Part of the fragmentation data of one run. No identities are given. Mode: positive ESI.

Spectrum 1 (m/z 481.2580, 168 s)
strong (>30%): 481.262
medium (5-30%): 111.050 137.060 151.043 183.070 230.960 238.108 247.145 249.108 260.089 277.851 284.126 285.124 292.927 302.356 321.098 325.116 334.146 358.858 369.443 387.882 393.188 398.101 400.977 406.894 407.098 409.181 413.117 413.250 423.230 432.680 434.101 438.179 447.827 462.253 479.274

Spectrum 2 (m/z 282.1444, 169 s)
strong (>30%): 282.147
medium (5-30%): 85.004 93.078 117.088 118.948 121.066 122.059 123.113 131.084 134.100 159.096 161.094 162.999 179.037 182.048 196.118 196.978 198.209 207.107 210.107 218.166 219.128 221.059 221.127 235.177 239.048 241.090 249.051 250.025 257.055 257.978 262.150 263.131 264.130 280.134 280.206

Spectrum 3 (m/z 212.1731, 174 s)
strong (>30%): 170.153 212.176
medium (5-30%): 152.142 154.159 171.155
weak (<5%): 93.079 96.086 98.099 105.069 109.098 112.087 113.028 123.114 125.956 126.128 135.049 138.125 140.054 140.141 152.990 153.144 154.027 156.074 160.060 163.157 167.152 169.007 170.952 171.064 172.160 185.171 186.961 192.115 195.149 196.180 210.121

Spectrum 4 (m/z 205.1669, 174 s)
strong (>30%): 205.169
medium (5-30%): 48.000 50.958 97.000 103.054 105.069 111.042 125.042 130.120 141.022 148.047 149.106 149.961 150.059 161.100 162.969 163.063 165.090 166.970 177.043 178.050 179.192 180.981 189.128 192.051 201.923 203.096

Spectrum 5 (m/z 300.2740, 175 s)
strong (>30%): 300.276
medium (5-30%): 106.071 111.077 133.104 139.149 140.142 155.108 161.095 169.118 171.126 179.029 197.112 209.149 219.104 220.101 220.941 222.096 224.091 224.205 240.995 241.987 252.114 254.137 257.065 259.085 261.121 261.900 263.734 269.129 280.062 283.024 283.182 284.131 292.120 298.160 298.237

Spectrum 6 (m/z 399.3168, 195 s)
strong (>30%): 308.219 340.250 341.252 399.321
medium (5-30%): 124.056 147.123 169.101 187.113 199.074 207.101 208.089 218.146 228.027 237.120 242.121 251.072 253.123 273.111 275.174 290.137 309.223 325.144 336.384 338.201 342.248 349.896 353.809 355.132 356.186 360.742 363.164 378.129 378.853 397.185 397.227 397.335

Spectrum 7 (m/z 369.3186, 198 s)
strong (>30%): 369.321
medium (5-30%): 151.036 161.139 278.247 281.137 289.141 351.111 367.218 367.246
weak (<5%): 109.064 159.118 165.047 177.088 211.084 221.124 229.083 253.060 255.132 261.086 263.096 263.193 271.042 278.990 289.180 289.923 291.199 311.284 313.924 319.150 319.907 321.159 323.224 330.185 341.181 350.262 353.175

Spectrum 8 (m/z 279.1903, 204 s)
strong (>30%): 203.104
medium (5-30%): 101.002 141.017 204.105 221.114 258.090 277.137 279.194
weak (<5%): 101.114 123.078 129.071 145.102 149.134 155.136 162.969 167.112 169.047 177.088 179.000 194.076 199.071 204.941 208.093 212.010 213.072 222.005 223.143 236.949 255.971 259.170 261.040 261.137 263.170 275.091 277.174

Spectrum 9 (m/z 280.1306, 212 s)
strong (>30%): 280.132
medium (5-30%): 129.073 137.000 141.022 141.050 148.086 151.075 152.084 153.078 163.010 167.143 168.114 169.096 180.989 181.075 181.090 183.081 187.070 192.969 203.099 205.126 207.102 209.093 210.091 211.101 213.930 219.164 234.124 235.200 236.101 237.110 241.004 244.101 251.116 252.095 274.174

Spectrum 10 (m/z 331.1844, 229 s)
strong (>30%): 109.062 129.071 143.082 167.062 173.129 191.106 199.144 216.121 241.118 269.151 295.170 331.187
medium (5-30%): 105.075 121.064 131.087 141.067 154.069 171.122 173.086 175.101 181.061 189.004 192.106 197.132 201.125 217.137 221.172 223.152 255.172 257.148 267.104 297.187 298.134 315.189 323.112 329.171

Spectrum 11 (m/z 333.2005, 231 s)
strong (>30%): 333.203
medium (5-30%): 129.069 157.099 185.095 255.123 261.155 263.131 297.183 309.156 313.175 331.187
weak (<5%): 131.080 133.102 137.095 143.089 161.132 162.106 169.098 171.058 181.101 190.062 193.081 203.143 206.096 219.138 229.125 233.149 242.128 247.063 252.189 267.143 279.076 295.184 296.168 298.189 324.993

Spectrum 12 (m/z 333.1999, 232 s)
strong (>30%): 333.202
medium (5-30%): 117.067 145.099 163.095 253.143 281.900 297.186 313.175 331.159 331.188
weak (<5%): 91.066 97.065 107.051 109.065 115.061 119.092 141.070 142.964 146.101 149.058 149.097 155.126 158.102 167.085 195.120 203.135 207.099 215.098 235.125 262.176 279.171 289.183 293.175 315.198 318.215 321.151

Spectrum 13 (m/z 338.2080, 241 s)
strong (>30%): 338.211
medium (5-30%): 125.024 129.067 162.099 179.962 193.093 193.154 194.109 195.037 207.128 208.142 210.162 214.175 242.040 245.056 257.978 258.081 258.282 258.890 263.074 268.121 269.093 271.042 275.208 275.240 277.150 280.058 286.069 295.197 309.111 310.137 310.919 323.201 328.156 333.204 336.227

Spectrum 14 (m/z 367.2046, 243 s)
strong (>30%): 207.097 333.203 367.209
medium (5-30%): 115.002 135.077 163.089 179.045 180.989 189.087 191.073 193.088 195.095 203.135 205.084 205.129 210.110 221.116 237.071 239.101 273.913 278.877 279.120 289.170 302.148 313.199 316.208 317.215 319.149 319.232 333.239 337.388 338.859 349.188 350.266 365.156 365.199

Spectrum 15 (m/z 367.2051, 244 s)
strong (>30%): 207.098 333.203 367.208
medium (5-30%): 107.084 114.112 122.073 135.068 166.096 177.093 195.092 205.114 208.102 220.109 221.115 225.104 246.126 247.128 255.007 279.117 300.889 317.211 319.147 365.195
weak (<5%): 128.064 163.071 196.103 206.082 219.111 242.125 259.143 259.890 261.109 267.126 288.089 323.796 363.249

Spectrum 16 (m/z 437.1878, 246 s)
strong (>30%): 437.194
medium (5-30%): 107.047 111.079 121.096 132.999 149.097 158.990 161.138 167.104 185.043 191.109 209.087 220.111 223.136 231.814 246.148 279.073 279.137 291.134 309.083 310.165 325.138 349.171 357.354 358.847 361.182 367.171 373.349 376.197 381.161 382.188 400.185 421.215 421.247 428.180 435.222

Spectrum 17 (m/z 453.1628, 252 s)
strong (>30%): 453.167
medium (5-30%): 107.082 124.053 135.091 137.055 140.067 179.144 181.088 186.148 191.007 194.997 206.122 206.199 207.063 209.119 219.966 238.090 253.075 284.012 299.955 300.911 326.704 354.858 358.794 362.123 373.161 385.971 399.043 404.208 404.865 407.087 426.344 434.338 437.275 448.994 449.226

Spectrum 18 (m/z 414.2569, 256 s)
strong (>30%): 414.260
medium (5-30%): 177.049 257.110 274.211 369.161 372.917 390.882
weak (<5%): 105.036 130.041 138.059 149.065 159.042 178.101 198.036 209.850 215.105 217.109 217.135 232.836 241.140 245.112 271.183 274.114 328.128 331.116 334.845 338.914 348.898 349.415 352.178 364.851 370.183 371.880 378.174 384.713 412.238

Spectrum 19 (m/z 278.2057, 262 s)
strong (>30%): 278.207
medium (5-30%): 119.079 130.082 131.092 142.083 155.084 161.904 167.918 180.948 188.188 192.977 195.908 201.036 201.105 203.104 206.122 209.142 215.911 216.942 217.008 218.934 231.166 233.122 234.068 234.952 235.148 237.160 238.019 253.960 254.023 254.055 257.100 258.145 258.932 261.137 266.926

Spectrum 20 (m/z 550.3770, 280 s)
strong (>30%): 550.384
medium (5-30%): 135.050 159.035 166.087 168.103 181.086 210.139 250.105 250.140 251.057 266.904 268.152 281.162 297.211 334.824 344.124 358.165 393.110 396.860 401.034 412.903 414.056 421.150 422.843 423.690 430.944 440.876 463.968 467.326 470.434 479.936 481.467 487.157 511.331 520.313 547.340

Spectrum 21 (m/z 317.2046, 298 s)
strong (>30%): 317.208
medium (5-30%): 121.101 128.067 161.102 164.978 167.009 172.073 179.144 180.949 187.151 193.082 207.100 209.125 211.147 223.056 237.105 246.120 251.163 252.114 253.126 261.060 261.227 269.156 271.918 274.962 277.208 277.954 279.120 281.202 284.068 285.164 287.134 299.192 314.919 315.190 315.222

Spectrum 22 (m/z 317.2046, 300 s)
strong (>30%): 317.208
medium (5-30%): 122.057 137.092 145.069 149.128 166.058 173.092 187.143 195.117 199.074 202.164 204.964 206.099 218.105 221.119 229.131 232.027 232.108 235.148 241.004 241.199 242.933 245.156 251.097 253.110 253.154 260.976 267.919 271.111 272.033 278.220 296.913 299.199 300.304 315.189 315.228

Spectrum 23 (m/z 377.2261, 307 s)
strong (>30%): 235.130 377.229
medium (5-30%): 73.994 137.058 157.083 163.076 169.097 185.922 189.090 190.087 192.087 192.110 193.118 197.099 203.132 211.144 215.181 216.090 236.137 241.152 249.136 290.184 291.189 293.046 305.165 315.174 328.888 329.140 331.185 331.249 341.214 343.215 346.009 359.219 360.225 375.235

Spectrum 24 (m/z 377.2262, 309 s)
strong (>30%): 235.130 290.184 377.229
medium (5-30%): 134.068 156.136 179.066 189.087 205.077 224.136 231.136 236.133 289.173 290.961 291.184 298.948 301.172 307.184 315.160 331.183 332.189 337.169 351.174 359.218 360.221 375.217
weak (<5%): 147.079 151.099 192.082 277.211 289.144 294.906 298.935 317.190 330.210 353.180 355.038

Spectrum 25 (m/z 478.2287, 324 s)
strong (>30%): 478.233
weak (<5%): 157.080 165.019 169.019 175.033 183.065 189.029 193.126 199.144 216.913 235.137 294.954 295.063 303.208 326.025 326.406 342.206 343.171 348.204 363.207 372.030 385.276 391.245 399.178 406.942 413.181 415.012 415.227 435.172 435.297 440.904 442.841 464.023 467.984 475.337 476.261

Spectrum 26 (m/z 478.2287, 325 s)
strong (>30%): 478.233
weak (<5%): 475.963

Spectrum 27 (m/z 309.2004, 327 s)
strong (>30%): 149.093 235.130 309.203
medium (5-30%): 109.102 121.060 133.095 148.122 150.097 165.048 166.096 167.102 174.144 175.138 180.075 181.083 189.163 195.103 205.157 207.099 208.130 209.113 221.110 222.159 223.175 234.193 236.132 253.145 261.047 270.158 273.097 275.200 291.193 292.200 293.224 294.208 298.148

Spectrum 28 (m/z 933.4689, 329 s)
strong (>30%): 478.231 479.235 480.228
medium (5-30%): 481.236 482.237
weak (<5%): 213.959 276.747 312.067 339.145 355.139 400.348 409.749 416.712 438.124 477.743 477.930 478.379 479.122 479.314 479.378 480.295 483.251 510.101 551.104 557.186 626.072 631.347 651.363 669.006 672.031 803.159 842.910

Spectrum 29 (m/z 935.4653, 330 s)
strong (>30%): 478.233 480.230
medium (5-30%): 479.236 481.234
weak (<5%): 477.144 482.237

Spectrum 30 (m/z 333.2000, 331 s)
strong (>30%): 207.100 246.158 287.161 333.203
medium (5-30%): 60.038 109.102 133.061 173.096 181.080 205.117 206.128 208.101 217.075 229.078 245.149 247.163 259.173 263.159 278.146 288.166 313.175 315.195 316.200 331.161 331.187
weak (<5%): 109.028 133.100 143.038 165.087 187.151 189.098 233.034 275.195 281.252 300.142 331.137

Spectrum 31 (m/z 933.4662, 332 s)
strong (>30%): 478.233 480.230
medium (5-30%): 479.236 481.236
weak (<5%): 132.990 233.104 257.106 328.177 342.171 361.253 385.178 406.128 422.785 447.006 459.225 463.204 463.779 477.884 478.166 479.083 479.804 480.127 480.304 482.236 482.481 487.253 520.280 567.239 635.376 638.757 672.796 679.359 753.213 768.878 840.995 884.013

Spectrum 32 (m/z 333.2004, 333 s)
strong (>30%): 207.099 246.158 287.161 333.202
medium (5-30%): 80.021 133.061 140.146 161.942 166.087 173.091 187.078 205.079 205.117 206.125 208.101 223.133 229.079 234.166 245.151 247.127 247.159 269.161 285.938 286.148 288.161 289.174 291.193 292.222 293.216 299.924 311.140 312.145 313.173 315.192 317.214 331.183

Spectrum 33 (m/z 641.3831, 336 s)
strong (>30%): 333.201
medium (5-30%): 91.058 133.061 168.108 173.089 196.127 205.887 207.099 208.098 220.152 229.076 241.161 247.122 253.113 287.012 287.160 288.165 291.119 299.152 315.192 331.156 331.191 334.205 337.170 349.158 349.240 350.145 353.198 357.164 367.185 389.211 393.215 408.215 455.083 501.265 607.368

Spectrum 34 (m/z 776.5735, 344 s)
strong (>30%): 398.265 399.269
medium (5-30%): 398.908 400.272 683.016 691.882
weak (<5%): 233.104 274.168 349.297 393.749 397.288 401.237 401.289 417.225 448.055 465.259 576.263 591.562 621.723 700.890 759.048 776.584

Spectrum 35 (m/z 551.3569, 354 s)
strong (>30%): 263.131 281.141 295.157 313.167 551.360
medium (5-30%): 251.131 264.134 282.145 296.161 299.152 314.172 331.176
weak (<5%): 171.214 191.112 207.100 211.109 217.123 252.127 265.141 279.196 283.158 285.143 300.152 301.159 306.812 310.164 314.321 315.166 332.177 407.299 458.149 475.362 481.203 519.325 522.642 537.385

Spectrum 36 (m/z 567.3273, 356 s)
strong (>30%): 279.103 279.193 309.203 535.309 567.331
medium (5-30%): 114.949 128.960 140.998 151.021 169.018 172.993 179.062 205.067 209.024 213.031 233.095 235.056 264.078 271.055 277.123 279.247 280.107 280.193 295.123 297.110 298.159 300.132 302.177 309.089 309.133 311.130 315.120 322.026 329.136 360.151 565.337

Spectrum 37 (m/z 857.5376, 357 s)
strong (>30%): 301.174
medium (5-30%): 257.122 279.193 302.182 313.171 465.233 465.273 478.240 481.187 551.366 573.323 579.362 580.378 603.340 606.570 857.547
weak (<5%): 219.093 268.130 295.151 297.166 304.162 309.142 331.163 349.196 411.153 479.063 509.293 534.297 552.378 575.348 578.328 581.370 593.321 605.174 627.363 685.400

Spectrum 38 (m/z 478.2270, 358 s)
strong (>30%): 478.231
medium (5-30%): 141.064 201.044 212.094 221.122 225.085 237.215 270.152 279.191 281.105 306.157 310.176 313.162 314.181 321.705 331.191 339.296 351.186 351.677 359.156 373.168 377.216 400.225 409.178 429.181 441.101 474.209 475.327 476.223
weak (<5%): 158.962 175.004 295.166 366.111 375.227 392.210 475.277

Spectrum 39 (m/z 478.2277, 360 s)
strong (>30%): 478.232
medium (5-30%): 137.067 224.989 235.095 235.862 245.072 253.078 270.079 280.178 280.881 301.178 303.152 307.182 323.095 323.245 331.216 345.209 352.174 364.148 366.191 373.229 379.162 387.204 388.266 391.178 395.358 396.003 401.097 404.000 412.866 413.132 417.810 431.009 433.156 439.288 475.327

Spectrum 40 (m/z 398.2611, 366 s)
strong (>30%): 396.251 398.267
medium (5-30%): 127.033 140.064 180.994 187.078 189.089 214.005 219.101 221.151 226.137 228.120 229.125 235.126 239.230 247.129 255.064 260.025 272.141 280.135 286.170 287.113 291.154 299.152 301.175 313.183 329.166 339.021 340.268 340.683 351.898 353.180 374.037 382.234 384.229 395.388

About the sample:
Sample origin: Cyanobacteria
Instrument: maXis
Preparation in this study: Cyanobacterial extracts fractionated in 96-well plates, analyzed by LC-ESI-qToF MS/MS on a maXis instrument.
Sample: method: LC-ESI-qToF MS/MS, maXis
Data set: Cyanobacteria
Accession: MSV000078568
